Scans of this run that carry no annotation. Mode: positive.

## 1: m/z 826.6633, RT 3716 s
183.9892 [100.0]; 184.9536 [5.5]; 221.9336 [3.7]; 627.6090 [17.9]
684.8644 [2.9]; 685.7017 [70.2]; 725.5543 [5.4]; 766.7183 [2.4]
767.6431 [4.6]; 783.5084 [3.0]

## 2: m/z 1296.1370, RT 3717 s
1160.0056 [5.2]; 1173.1881 [2.4]; 1173.9966 [25.4]; 1189.9568 [2.4]
1247.9026 [43.4]; 1261.9628 [100.0]; 1263.3333 [6.4]; 1264.0061 [27.7]
1280.0383 [10.2]

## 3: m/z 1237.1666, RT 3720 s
1013.0215 [3.2]; 1027.0023 [5.6]; 1100.0973 [4.4]; 1101.0891 [31.2]
1114.3091 [4.2]; 1115.1372 [23.3]; 1131.3151 [3.6]; 1189.0551 [93.4]
1203.0576 [100.0]; 1203.9922 [7.1]; 1205.1469 [21.4]; 1220.9918 [13.5]

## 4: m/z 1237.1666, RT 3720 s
1012.0024 [2.7]; 1025.9817 [6.5]; 1099.1846 [7.8]; 1100.0114 [35.7]
1113.2577 [5.7]; 1114.0623 [27.7]; 1130.1418 [3.7]; 1187.4105 [14.5]
1188.1028 [95.9]; 1201.9484 [100.0]; 1202.8353 [4.1]; 1203.9980 [24.2]
1219.9828 [15.7]

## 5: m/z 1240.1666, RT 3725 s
1028.1215 [2.3]; 1029.0454 [4.2]; 1100.9683 [2.6]; 1102.0500 [7.1]
1103.0339 [27.5]; 1115.0261 [2.6]; 1116.1229 [5.1]; 1117.0889 [21.2]
1133.2153 [3.2]; 1190.9818 [100.0]; 1191.6611 [6.1]; 1204.4896 [11.1]
1205.1691 [59.0]; 1205.9937 [7.0]; 1207.1012 [22.3]; 1223.1166 [12.4]

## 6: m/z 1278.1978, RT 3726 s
379.3464 [24.8]; 421.7496 [24.8]; 469.4620 [38.0]; 555.4534 [39.9]
599.1124 [22.1]; 613.9297 [29.7]; 614.5886 [65.6]; 615.4974 [38.5]
630.7375 [22.0]; 631.7665 [21.7]; 642.2665 [20.3]; 655.8531 [21.5]
718.4563 [33.6]; 809.5919 [16.7]; 811.7836 [26.7]; 812.7557 [58.9]
816.8568 [22.6]; 832.6793 [22.5]; 853.7026 [49.9]; 855.7375 [46.4]
864.6083 [25.5]; 869.4870 [25.9]; 877.0690 [34.6]; 880.8132 [42.5]
1021.7477 [18.7]; 1058.0176 [23.9]; 1112.8024 [17.6]; 1135.3914 [39.2]
1173.3525 [17.4]; 1177.3953 [16.2]; 1191.0261 [42.5]; 1191.8773 [27.1]
1218.9880 [51.7]; 1219.9938 [100.0]; 1261.0945 [53.1]; 1261.7953 [43.6]

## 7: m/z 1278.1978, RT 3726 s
384.4561 [35.0]; 584.5729 [19.5]; 611.6376 [17.9]; 613.6186 [32.6]
670.5945 [20.0]; 687.7515 [15.3]; 794.7236 [37.6]; 797.9136 [26.9]
813.9752 [27.9]; 816.9176 [18.3]; 822.9587 [28.0]; 838.8579 [44.2]
852.8519 [52.0]; 853.9492 [59.5]; 904.6287 [14.5]; 918.4286 [24.3]
955.5047 [15.7]; 1010.1757 [16.4]; 1020.9535 [20.4]; 1071.5815 [26.7]
1078.0631 [29.9]; 1085.9421 [23.6]; 1116.3513 [18.6]; 1118.7982 [16.0]
1150.3923 [34.4]; 1154.1227 [16.9]; 1188.2662 [59.2]; 1189.3174 [62.0]
1190.2266 [100.0]; 1219.0554 [47.5]; 1222.9784 [44.7]; 1233.1227 [43.6]
1234.2616 [26.3]; 1243.0339 [56.9]; 1260.1775 [50.1]; 1261.1460 [51.3]

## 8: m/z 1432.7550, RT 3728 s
330.9437 [24.3]; 660.7358 [33.3]; 698.0095 [20.1]; 703.5226 [23.4]
739.5621 [20.7]; 768.6986 [15.0]; 770.6672 [36.4]; 779.9446 [13.1]
796.8523 [40.8]; 797.7903 [15.5]; 802.2504 [24.5]; 809.6372 [34.2]
814.6429 [12.2]; 820.6444 [20.8]; 823.6993 [17.2]; 864.7960 [12.0]
865.7913 [23.0]; 921.6246 [22.5]; 942.2277 [12.2]; 1026.5309 [25.6]
1062.9092 [14.0]; 1103.8760 [18.2]; 1159.1432 [11.4]; 1160.8285 [41.2]
1190.2618 [26.7]; 1225.6782 [16.4]; 1275.3020 [12.3]; 1287.6802 [15.3]
1304.7236 [11.9]; 1305.9614 [17.8]; 1344.5837 [19.9]; 1372.0161 [23.4]
1397.0192 [28.7]; 1414.1686 [28.5]; 1415.6559 [100.0]; 1416.9983 [46.5]

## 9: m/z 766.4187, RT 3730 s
95.0852 [4.9]; 97.0643 [2.5]; 97.1006 [2.7]; 109.1009 [3.1]
120.9659 [14.0]; 121.1007 [3.1]; 124.9995 [7.9]; 135.1167 [2.3]
146.9817 [11.7]; 164.0082 [10.2]; 184.0730 [100.0]; 185.0767 [2.7]
186.0771 [2.7]; 279.2683 [3.1]; 294.3151 [7.3]; 295.3189 [6.9]
321.3155 [2.4]; 322.3466 [6.4]; 323.3508 [7.2]; 327.1758 [2.9]
328.1773 [2.2]; 668.4719 [6.1]

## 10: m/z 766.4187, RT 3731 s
183.9926 [23.8]; 294.2816 [3.4]; 322.3100 [2.5]; 378.2357 [3.4]
406.3232 [4.5]; 428.3276 [5.4]; 603.7042 [2.7]; 619.7653 [2.3]
625.5909 [24.0]; 641.7043 [8.2]; 642.6910 [4.2]; 643.6526 [3.8]
668.5951 [34.0]; 706.5496 [2.6]; 707.5931 [71.5]; 723.5817 [100.0]
747.9350 [2.4]; 748.7087 [4.7]; 749.6497 [4.2]

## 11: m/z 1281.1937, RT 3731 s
355.2666 [27.6]; 467.6539 [30.8]; 564.1984 [21.0]; 615.5854 [34.6]
641.6886 [44.4]; 698.2119 [19.8]; 797.5924 [19.5]; 798.9493 [17.7]
800.0748 [18.2]; 800.8891 [33.7]; 816.9614 [22.3]; 820.4406 [26.5]
858.8785 [20.6]; 870.9342 [17.5]; 871.9638 [19.9]; 955.7458 [20.5]
970.0362 [18.2]; 979.1161 [20.9]; 1010.3113 [29.1]; 1019.3121 [33.1]
1020.0709 [17.7]; 1080.1310 [20.4]; 1160.7822 [37.0]; 1177.1180 [21.2]
1192.2153 [16.6]; 1193.0786 [41.4]; 1194.3170 [25.2]; 1219.2347 [46.8]
1221.3364 [55.9]; 1229.3909 [25.4]; 1233.0302 [21.4]; 1237.5322 [27.4]
1247.3763 [19.5]; 1249.0829 [25.8]; 1263.1011 [100.0]; 1264.1644 [87.7]

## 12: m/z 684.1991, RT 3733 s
91.0537 [2.6]; 95.0852 [3.8]; 105.0694 [2.7]; 109.1008 [2.7]
119.0852 [2.7]; 133.1010 [2.0]; 147.0654 [11.8]; 149.0447 [24.5]
203.1794 [2.4]; 207.0320 [12.1]; 221.0841 [43.5]; 223.0633 [6.2]
225.0426 [20.2]; 239.0946 [9.8]; 266.9988 [12.7]; 281.0509 [17.6]
285.0091 [16.2]; 299.0613 [8.1]; 324.9855 [3.0]; 341.0173 [100.0]
355.0693 [50.0]; 359.0280 [56.2]; 397.3668 [10.0]; 398.3712 [2.0]
400.9839 [14.7]; 415.0346 [2.1]; 418.9941 [3.3]; 429.0881 [21.0]
475.0033 [4.9]

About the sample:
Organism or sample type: Homo sapiens
Instrument: LTQ Orbitrap Velos
Treatment: MERS-CoV expressing RFP infection
Method: lipidomics, positive mode
Time: 12 hours
Material: Calu-3 2B4 cells
Study: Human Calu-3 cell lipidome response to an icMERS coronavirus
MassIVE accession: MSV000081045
